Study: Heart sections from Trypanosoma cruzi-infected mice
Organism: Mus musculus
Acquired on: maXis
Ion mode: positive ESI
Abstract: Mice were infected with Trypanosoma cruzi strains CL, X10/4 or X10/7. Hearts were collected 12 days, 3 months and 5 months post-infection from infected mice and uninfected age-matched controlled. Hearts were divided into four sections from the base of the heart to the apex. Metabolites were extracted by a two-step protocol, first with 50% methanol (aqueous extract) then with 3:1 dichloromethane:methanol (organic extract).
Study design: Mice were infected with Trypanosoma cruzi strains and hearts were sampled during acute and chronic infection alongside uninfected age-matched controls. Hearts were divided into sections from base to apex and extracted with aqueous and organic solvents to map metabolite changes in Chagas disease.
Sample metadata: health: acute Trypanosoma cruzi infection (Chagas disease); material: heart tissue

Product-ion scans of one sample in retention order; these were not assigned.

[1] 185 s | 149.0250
strong (>30%): 121.035 149.025
medium (5-30%): 93.036 111.047
weak (<5%): 114.986 120.999 122.042 132.036

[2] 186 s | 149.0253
strong (>30%): 121.035 149.025
medium (5-30%): 93.037 111.045
weak (<5%): 84.044 123.047

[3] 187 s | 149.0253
strong (>30%): 121.034 149.024
medium (5-30%): 93.038 107.089 111.044 122.026
weak (<5%): 123.021 139.090

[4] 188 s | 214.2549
strong (>30%): 79.023 214.257
medium (5-30%): 75.029 79.044 95.088 97.039 99.064 173.134

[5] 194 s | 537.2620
strong (>30%): 119.088 123.057
medium (5-30%): 80.052 86.099 107.088 120.092 124.061 125.005 135.081 157.102 184.074 415.212
weak (<5%): 91.055 92.064 96.046 97.051 98.986 104.064 105.056 105.072 108.088 119.063 124.042 127.022 127.041 129.100 133.065 145.106 206.956 238.056 244.038 292.993 377.192 384.122 387.820 429.206

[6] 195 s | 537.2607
strong (>30%): 119.087 123.057
medium (5-30%): 80.052 86.097 91.057 107.088 124.059 125.002 135.084 184.073
weak (<5%): 83.043 84.047 84.081 87.101 96.048 98.985 101.063 110.072 111.066 119.058 120.094 124.041 129.105 133.066 139.079 146.110 161.048 176.119 213.054 221.140 282.145 337.063 363.251 415.220 416.208 518.317

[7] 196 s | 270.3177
strong (>30%): 270.319
medium (5-30%): 83.049 94.067 120.080 139.110 142.977 156.175 158.189 164.064 173.058 233.033 235.169

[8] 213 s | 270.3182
strong (>30%): 270.320
medium (5-30%): 81.073 83.088 93.071 110.068 121.104 123.023 124.080 133.069 137.051 148.127 209.146 217.198
weak (<5%): 79.051

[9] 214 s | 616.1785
strong (>30%): 497.143 498.151 499.156 557.165 616.179
medium (5-30%): 483.127 496.157 500.154 555.172 558.169
weak (<5%): 84.084 89.062 120.083 121.066 147.081 233.189 467.091 468.108 469.110 470.120 471.124 482.131 484.137 485.138 486.144 495.153 498.535 513.166 539.152 542.148 543.147 544.151 556.166 559.173 614.180

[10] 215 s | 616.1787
strong (>30%): 497.144 498.150 499.154 557.166 616.179
medium (5-30%): 483.125 484.134 496.152 500.157 555.170 558.168
weak (<5%): 84.083 86.097 110.073 184.075 233.193 467.113 468.103 469.111 470.117 471.128 472.130 481.143 482.118 485.140 495.139 497.295 498.076 512.165 541.139 542.144 543.142 556.168 559.170 560.171 614.183

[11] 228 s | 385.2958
strong (>30%): 385.295
medium (5-30%): 87.100 89.057 109.069 119.060 121.091 133.079 134.094 145.100 157.007 164.925 171.015 207.030 225.047 229.102 231.122 241.222 268.976 292.890 318.219 382.454
weak (<5%): 300.953 366.215 381.414

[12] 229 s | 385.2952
strong (>30%): 385.294
medium (5-30%): 79.057 90.947 95.060 110.066 117.081 139.067 143.001 147.119 169.034 173.074 183.048 190.139 201.048 202.941 208.071 212.081 229.111 241.172 251.047 266.992 284.161 371.223
